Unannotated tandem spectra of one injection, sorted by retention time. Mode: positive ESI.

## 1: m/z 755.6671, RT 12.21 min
142.8952,13
196.8601,24
198.8561,35
232.8851,14
254.8220,46
256.8212,42
312.7783,23
314.7748,24
315.2644,15
341.8329,18
370.2216,13
370.7396,25
372.7375,25
373.4454,14
374.7315,24
376.7284,16
410.8196,13
428.7641,17
430.6914,61
431.7164,13
432.6942,100
434.6871,39
436.6958,13
483.6944,19
485.6823,13
486.6537,58
487.6888,27
488.6524,88
489.6853,13
542.6943,15
543.6445,17
544.6169,27
546.6104,33
548.9665,15
631.0764,14
638.3734,13

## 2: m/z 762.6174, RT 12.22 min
80.9452,16
193.0787,14
196.8628,23
198.8574,29
254.8204,79
256.8184,82
258.8134,37
260.8101,16
272.7901,21
312.7857,36
314.7721,34
370.7354,44
372.7333,54
374.7308,29
376.7321,27
385.9176,13
395.8135,18
415.1908,13
417.1496,14
428.6935,21
430.6968,65
432.6929,53
434.6865,39
436.6818,26
486.6507,33
488.6566,46
544.6191,22
546.6082,57
547.6429,15
548.6082,100
550.6050,46
552.5968,15
604.5682,19
606.5622,21
608.5662,14
664.5144,21

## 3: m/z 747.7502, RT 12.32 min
189.0630,15
191.0829,17
196.8679,15
208.8877,14
221.1586,17
234.0261,15
243.0585,14
254.8229,15
256.8250,30
258.8143,22
281.1348,16
302.0730,18
316.7855,27
342.8952,15
367.7934,25
370.7452,41
371.7779,26
372.7373,72
374.7344,64
376.7285,29
379.1480,17
425.7465,21
427.7502,22
428.7032,56
429.7411,16
430.6974,100
432.6936,26
440.7130,14
477.7766,13
478.7385,16
480.7401,18
481.7014,14
483.6974,18
485.7065,15
486.7915,17
523.3753,14

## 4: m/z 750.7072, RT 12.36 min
166.0978,14
177.1225,13
177.1595,14
196.8674,34
198.8527,14
254.8190,21
256.8176,21
260.8145,14
314.7883,15
323.0664,17
369.7714,13
370.7446,26
371.7796,14
372.7322,59
374.7328,40
376.7311,21
378.7217,13
380.7990,13
384.7543,13
399.7580,15
423.9898,13
425.7395,14
427.7333,39
428.6983,27
429.7320,13
430.6961,86
431.7389,17
432.6902,100
434.6827,45
482.7413,22
483.6851,31
485.6967,43
486.6520,37
488.6534,30
538.7368,13
559.5567,19

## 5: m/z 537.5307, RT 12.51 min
69.9555,10
80.9461,12
87.9898,11
98.9161,14
115.0817,19
122.0247,10
130.1512,11
140.9019,15
144.9866,11
163.0756,16
177.0800,14
179.9859,14
180.9365,13
189.0213,14
190.0656,11
190.0985,12
195.9646,11
196.8924,14
198.8621,12
206.1079,11
206.8878,13
216.9110,11
252.9987,12
254.8273,16
258.8117,14
273.1070,13
281.2958,14
282.2748,100
283.2791,17
299.3044,31
300.2996,13
314.7735,12
359.2042,11
405.0774,12
428.7140,11
535.1000,11

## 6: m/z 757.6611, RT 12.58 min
158.9621,14
197.9937,14
198.8651,15
200.8515,15
207.0945,14
239.0200,15
242.8431,15
254.8205,41
256.8187,82
266.8516,16
312.7817,22
314.7767,17
319.1703,14
354.0512,14
370.7388,20
372.7379,42
374.7352,17
376.7263,16
415.0985,14
428.7044,23
430.6963,37
432.6909,66
434.6811,36
436.6929,18
483.6950,14
485.7023,16
486.6819,15
487.6921,20
488.6524,93
490.6512,100
492.6504,83
544.6172,36
546.6092,39
548.6099,33
550.6007,18
672.5573,14

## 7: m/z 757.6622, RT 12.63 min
134.8542,15
140.9056,13
161.0622,14
233.0240,24
254.8214,34
256.8238,33
285.2451,13
316.7722,14
324.7963,13
370.7402,16
372.7379,31
374.7269,44
385.1972,13
386.7209,12
386.7829,13
428.6986,28
430.6953,61
431.7514,14
432.6929,52
434.6940,32
434.7513,17
436.6890,20
486.6565,22
488.6547,72
490.6510,100
490.7713,12
492.6505,57
541.6530,13
541.8334,15
544.6187,17
546.6137,66
548.3357,12
548.6097,26
550.6180,16
565.7274,13
590.1949,15

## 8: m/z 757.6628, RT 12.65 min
130.0951,22
138.9078,23
196.8635,33
198.8564,22
200.8601,25
221.9889,17
246.1382,17
254.8192,48
256.8199,42
258.8177,19
281.1300,17
312.7765,21
314.7843,46
316.7784,31
320.1516,21
370.7388,23
372.7402,33
374.7365,35
376.7292,27
376.7961,20
388.7160,17
404.7833,17
428.6926,21
430.6956,52
432.6919,75
434.6985,29
485.7011,21
486.6543,58
488.6532,100
488.7268,18
543.6493,23
544.6910,18
545.6468,18
546.6131,62
548.6126,40
602.5745,21

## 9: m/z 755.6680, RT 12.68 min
196.8609,14
198.8607,16
200.8580,26
211.0967,16
233.0215,15
254.8221,43
256.8181,58
314.7795,18
316.7759,13
370.7389,12
372.7392,52
376.7327,19
381.7620,19
428.6947,31
430.6983,93
432.6938,73
434.6883,67
436.6898,12
468.9783,16
483.7024,23
485.6996,22
486.6566,35
487.6982,26
488.6541,81
490.6540,100
538.7074,12
540.6911,16
543.6475,28
543.6884,13
544.6132,20
546.6182,14
548.6163,14
550.6071,13
552.5975,12
604.5744,16
666.5028,13

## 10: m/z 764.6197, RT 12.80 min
196.8664,16
198.8547,18
201.0558,14
216.9397,15
223.0934,14
254.8232,25
256.8194,27
258.8186,19
259.1344,13
306.2647,14
367.7733,25
370.7457,24
372.7329,51
374.7446,17
376.7343,17
395.8131,14
428.6947,34
430.7011,43
432.6902,60
434.6908,31
436.6901,17
447.9330,15
486.6655,16
488.6517,37
490.6516,60
544.6125,15
546.6167,37
547.8215,16
548.6140,62
550.6036,100
550.6821,17
552.6082,27
554.6060,21
604.5762,18
606.5614,38
608.5762,18

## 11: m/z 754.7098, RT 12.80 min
124.0834,13
144.9474,14
196.8699,18
225.0425,12
231.0735,11
254.8234,14
256.8242,11
289.0495,10
299.0644,17
312.7814,12
314.7787,21
314.8333,12
366.8742,10
370.7411,11
371.1587,10
374.7290,23
376.7320,11
393.7671,11
428.6989,29
430.6989,34
431.7317,11
432.6910,37
434.6918,35
436.6892,18
462.3648,11
483.7020,13
485.7030,11
486.6566,21
488.6601,100
489.7060,11
490.6512,59
492.6535,48
544.6206,22
582.9565,10
634.3973,10
642.5396,11

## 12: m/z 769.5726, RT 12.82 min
196.8638,24
206.8891,23
254.8233,54
256.8195,100
258.8171,28
260.8133,19
276.0307,25
312.7813,35
314.7809,39
316.7768,52
318.7772,16
370.7430,22
372.7389,53
374.7319,38
376.7339,55
428.6995,44
430.6967,57
432.6938,30
432.7410,17
434.6812,16
436.6925,15
486.6627,16
488.6555,48
490.6511,66
492.6559,46
544.6183,19
546.6163,41
548.6121,24
550.6102,47
552.6025,35
554.5961,22
606.5685,41
608.5688,41
610.5704,15
662.5349,19
683.9745,15

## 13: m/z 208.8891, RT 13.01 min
80.9437,10
92.0470,9
96.0764,8
104.0469,8
107.0583,12
109.0369,6
109.0722,11
111.0765,10
119.0505,5
120.9669,8
121.0697,9
123.0750,9
124.0850,11
125.0715,12
126.0725,10
134.0473,12
135.0365,6
137.0584,6
137.1050,10
147.0797,8
148.0844,20
149.0632,10
149.0885,19
150.0632,100
150.0983,11
151.0665,12
160.1600,6
162.1031,7
164.0800,8
164.1164,6
165.1116,9
166.0976,8
167.0967,10
169.0786,8
171.0775,8
183.1744,8

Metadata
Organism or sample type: Porites
Acquired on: maXis
Study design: Coral (Porites) samples were collected to allow 3D visualization of the coral metabolome.
Sample: material: coral tissue
Dataset: 3D Coral Metabolomics
